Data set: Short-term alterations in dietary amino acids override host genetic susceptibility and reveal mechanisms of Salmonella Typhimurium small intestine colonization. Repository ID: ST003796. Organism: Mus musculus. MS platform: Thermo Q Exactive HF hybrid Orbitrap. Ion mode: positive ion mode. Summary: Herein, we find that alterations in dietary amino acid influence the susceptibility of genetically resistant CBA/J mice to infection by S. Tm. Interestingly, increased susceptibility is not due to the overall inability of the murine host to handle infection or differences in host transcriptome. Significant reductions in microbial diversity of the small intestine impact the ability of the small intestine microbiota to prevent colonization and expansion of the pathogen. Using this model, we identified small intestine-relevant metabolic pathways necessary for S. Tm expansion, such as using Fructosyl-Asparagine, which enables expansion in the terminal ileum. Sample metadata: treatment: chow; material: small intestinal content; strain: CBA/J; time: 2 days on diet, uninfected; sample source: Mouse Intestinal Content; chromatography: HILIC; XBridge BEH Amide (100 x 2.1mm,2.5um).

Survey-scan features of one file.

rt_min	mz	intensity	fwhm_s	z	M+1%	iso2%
7.06	260.1605	9.2e5	6	-	-	-
7.06	286.1509	7.4e5	5	1	15	-
7.06	202.1074	7.0e5	6	-	-	-
7.07	509.2759	3.3e6	6	1	32	-
7.07	303.0950	6.0e5	5	-	-	-
7.08	145.0972	2.3e6	5	1	7	-
7.08	146.0812	1.7e6	2	-	-	-
7.08	506.3337	1.4e6	5	1	28	5
7.09	246.1085	1.4e6	5	-	-	-
7.09	339.1636	4.0e5	5	1	15	-
7.09	232.1292	1.8e6	5	-	-	-
7.09	356.1199	1.4e6	6	1	12	-
7.09	317.1818	8.3e5	6	1	15	-
7.09	581.2928	6.6e5	4	1	24	-
7.09	225.0982	1.5e6	4	-	-	-
7.10	231.1340	6.8e5	7	1	13	23
7.10	185.0921	4.4e5	15	-	-	-
7.11	412.1824	3.8e5	7	1	21	-
7.12	464.2480	8.8e5	6	-	-	-
7.12	267.1087	4.3e5	4	-	-	-
7.12	312.1110	1.8e6	17	1	13	6
7.12	704.3821	1.5e6	4	1	33	8
7.12	442.2659	1.1e6	6	1	26	-
7.12	276.1553	6.8e5	6	1	11	-
7.12	187.1078	6.2e5	15	-	-	-
7.13	132.0656	2.0e6	4	1	6	-
7.13	202.0822	8.4e5	30	1	10	-
7.13	726.3640	8.2e5	4	1	38	7
7.13	206.1024	7.2e5	9	1	9	-
7.13	375.1872	5.6e5	11	1	18	-
7.13	315.1701	1.4e6	5	1	19	-
7.13	254.1136	9.7e5	16	-	-	-
7.13	387.2236	7.7e5	8	-	-	-
7.13	222.0874	4.4e5	4	-	-	-
7.14	198.0874	2.1e6	1	-	-	-
7.14	244.1405	2.5e6	5	1	10	-
7.14	472.3241	1.2e6	5	1	22	-
7.14	128.0706	1.1e6	32	-	-	-
7.14	230.1500	8.8e5	4	-	-	-
7.16	244.0928	9.2e5	5	-	-	-
7.16	311.1236	5.2e5	5	1	18	-
7.17	212.1030	1.0e6	5	1	10	-
7.17	453.2342	5.4e5	6	1	26	-
7.17	305.1342	5.2e5	8	1	17	-
7.18	396.1852	6.7e5	5	-	-	-
7.18	342.1559	4.8e5	5	-	-	-
7.18	314.1708	4.3e5	16	-	-	-
7.18	348.1399	4.6e5	8	-	-	-
7.19	658.4243	6.5e5	6	1	33	-
7.19	146.0812	3.5e6	1	-	-	-
7.19	374.2032	2.3e6	5	1	17	-
7.19	373.2808	1.9e6	5	1	18	-
7.19	990.9846	8.3e5	5	2	101	-
7.20	110.0712	6.0e5	5	-	-	-
7.20	393.1437	4.2e5	5	1	18	-
7.20	271.1287	5.3e5	5	1	15	-
7.20	621.3968	7.9e5	5	1	36	7
7.21	303.1451	3.4e6	5	-	-	-
7.21	338.1344	4.6e5	5	1	19	-
7.22	196.1082	4.5e5	5	1	9	-
7.23	377.1453	4.8e5	5	-	-	-
7.23	914.4824	3.8e5	5	1	42	16
7.23	397.1716	5.4e5	5	1	22	-
7.23	288.1553	5.2e5	13	1	13	-
7.23	254.1862	4.2e5	5	1	20	-
7.23	269.1132	4.3e5	4	-	-	-
7.24	401.2029	4.4e5	12	-	-	-
7.24	392.1337	4.0e5	5	-	-	-
7.25	173.0922	2.7e6	2	1	9	-
7.27	203.1139	1.0e6	6	1	7	-
7.27	348.1763	1.0e6	6	1	18	-
7.27	129.0658	5.6e5	6	-	-	-
7.27	388.2187	4.0e5	5	-	-	-
7.27	173.0922	3.1e6	3	-	-	-
7.27	425.1763	6.1e5	5	1	19	-
7.27	447.1584	4.5e5	6	1	22	-
7.27	336.1551	4.1e5	6	1	16	-
7.28	364.1613	9.2e5	6	1	20	-
7.28	259.1288	7.8e5	6	1	12	-
7.29	320.1815	4.9e5	5	-	-	-
7.29	437.2393	4.1e5	5	-	-	-
7.30	188.0918	1.2e6	5	1	10	-
7.30	401.2869	4.6e5	5	-	-	-
7.30	522.8059	6.1e5	4	1	19	-
7.32	587.8284	8.0e5	5	2	64	-
7.32	175.1078	4.6e5	11	-	-	-
7.32	244.1292	9.4e5	5	1	12	-
7.32	278.1233	5.6e5	31	-	-	-
7.32	431.2134	3.9e5	9	1	22	-
7.34	161.0921	2.6e6	2	-	-	-
7.34	159.0765	1.1e6	5	-	-	-
7.34	266.1862	1.0e6	6	1	15	-
7.35	347.1923	2.8e6	4	1	13	-
7.35	257.1131	6.4e5	13	-	-	-
7.35	271.1512	3.9e5	8	-	-	-
7.36	369.1742	6.2e5	5	1	19	-
7.36	769.3902	5.8e5	5	2	70	-
7.37	374.1191	7.9e5	6	-	-	-
7.37	130.0975	6.5e5	5	-	-	-
7.38	275.1348	1.4e6	5	-	-	-
7.38	844.3826	7.3e5	5	2	94	-
7.38	492.3178	5.2e5	5	-	-	-
7.38	757.3872	4.5e5	5	1	39	10
7.38	376.1711	1.2e6	6	1	15	-
7.38	302.1345	7.1e5	8	1	17	-
7.38	444.2085	5.2e5	6	1	20	-
7.39	233.1131	1.2e6	5	1	11	-
7.39	417.2452	5.0e5	6	-	-	-
7.39	252.1440	4.7e5	6	1	14	-
7.39	492.1834	4.6e5	5	1	20	-
7.39	232.1291	4.1e5	4	-	-	-
7.41	260.1241	1.8e6	15	1	13	-
7.41	283.1399	9.2e5	5	-	-	-
7.41	366.2134	6.9e5	12	1	18	-
7.41	121.0688	3.8e5	5	-	-	-
7.42	74.0600	1.2e6	6	-	-	-
7.42	204.0867	5.6e5	6	-	-	-
7.42	712.3770	5.2e5	6	1	43	-
7.42	174.0873	4.0e5	5	-	-	-
7.43	102.0550	1.2e6	6	-	-	-
7.43	362.1918	3.9e5	5	1	19	-
7.43	184.0717	2.1e6	5	1	9	-
7.43	388.2186	5.8e5	5	1	19	-
7.43	389.2391	5.4e5	6	-	-	-
7.43	189.0982	4.7e5	4	-	-	-
7.44	205.1183	1.3e6	5	1	10	-
7.45	175.0714	6.1e5	5	-	-	-
7.45	148.0427	4.2e5	5	-	-	-
7.45	302.0981	1.1e6	5	1	15	-
7.45	288.1552	5.4e5	6	1	14	-
7.45	325.1003	4.1e5	5	-	-	-
7.46	373.2807	5.1e5	5	1	25	-
7.46	324.0800	3.8e5	5	-	-	-
7.46	433.1927	7.1e5	15	1	22	-
7.47	280.1390	1.6e6	27	1	13	-
7.47	343.1974	5.2e5	10	1	17	-
7.48	196.1081	6.0e5	6	-	-	-
7.48	236.1757	2.0e6	5	1	13	-
7.48	276.1189	1.1e6	12	-	-	-
7.48	331.1246	9.7e5	11	1	15	-
7.48	1044.5354	4.5e5	5	1	61	17
7.49	200.1758	1.5e6	5	1	11	-
7.49	329.1817	1.1e6	6	1	16	-
7.49	243.1564	5.5e5	5	-	-	-
7.49	305.1534	3.8e5	17	-	-	-
7.50	216.1343	1.6e6	5	1	11	-
7.50	254.0771	7.3e5	5	1	14	-
7.50	274.1032	6.6e5	5	-	-	-
7.50	702.3566	6.6e5	5	1	36	10
7.50	228.1707	5.2e5	5	-	-	-
7.51	304.1502	2.9e6	17	-	-	-
7.51	214.0822	1.7e6	4	1	9	-
7.51	307.0998	1.4e6	5	1	11	-
7.51	302.1446	4.9e5	6	-	-	-
7.51	76.0394	1.9e6	5	-	-	-
7.51	368.1451	8.6e5	6	-	-	-
7.52	264.1012	8.3e5	4	1	9	-
7.52	333.1766	6.3e5	12	-	-	-
7.52	807.8985	4.5e5	4	2	95	-
7.52	230.1136	2.3e6	7	1	9	-
7.52	246.1085	1.0e6	14	-	-	-
7.52	320.1815	7.2e5	5	-	-	-
7.53	560.3190	5.1e5	7	-	-	-
7.54	246.1448	1.6e6	4	1	12	-
7.54	347.1560	5.8e5	7	-	-	-
7.55	401.2869	7.8e5	5	1	19	-
7.55	331.1610	6.1e5	5	-	-	-
7.55	174.0762	1.3e6	5	1	7	-
7.55	345.1767	5.8e5	6	1	15	-
7.55	347.1923	4.0e5	6	1	15	-
7.55	204.0980	5.7e5	5	-	-	-
7.56	252.1706	1.1e6	5	1	14	-
7.56	330.1401	4.4e5	6	-	-	-
7.56	478.1966	3.9e5	5	1	17	-
7.57	403.1757	4.1e5	6	-	-	-
7.58	311.1236	1.0e6	5	1	16	-
7.58	272.1352	9.7e5	6	1	11	-
7.59	300.1288	1.1e6	5	1	11	-
7.59	341.1818	9.1e5	20	1	15	-
7.59	357.1766	8.1e5	5	1	16	-
7.59	667.3407	4.7e5	6	1	33	-
7.59	305.0842	2.0e6	4	1	11	-
7.59	293.1131	1.9e6	5	1	16	-
7.59	572.2197	3.9e5	5	-	-	-
7.59	301.1505	6.4e5	5	-	-	-
7.60	388.2187	5.3e5	5	-	-	-
7.61	233.1132	2.0e6	6	-	-	-
7.61	659.3612	8.2e5	5	2	71	-
7.61	371.2036	4.9e5	6	1	19	-
7.61	274.1395	4.2e5	7	-	-	-
7.61	383.2035	1.9e6	7	1	19	-
7.61	254.1135	1.0e6	5	1	13	-
7.61	609.8312	4.2e5	5	2	37	-
7.61	500.2698	3.9e5	8	-	-	-
7.62	211.1190	5.5e5	5	-	-	-
7.62	181.1336	2.6e6	6	1	11	-
7.62	365.1389	1.9e6	5	-	-	-
7.62	499.2662	1.4e6	8	-	-	-
7.62	816.3896	5.0e5	6	-	-	-
7.62	408.1968	4.6e5	5	2	38	-
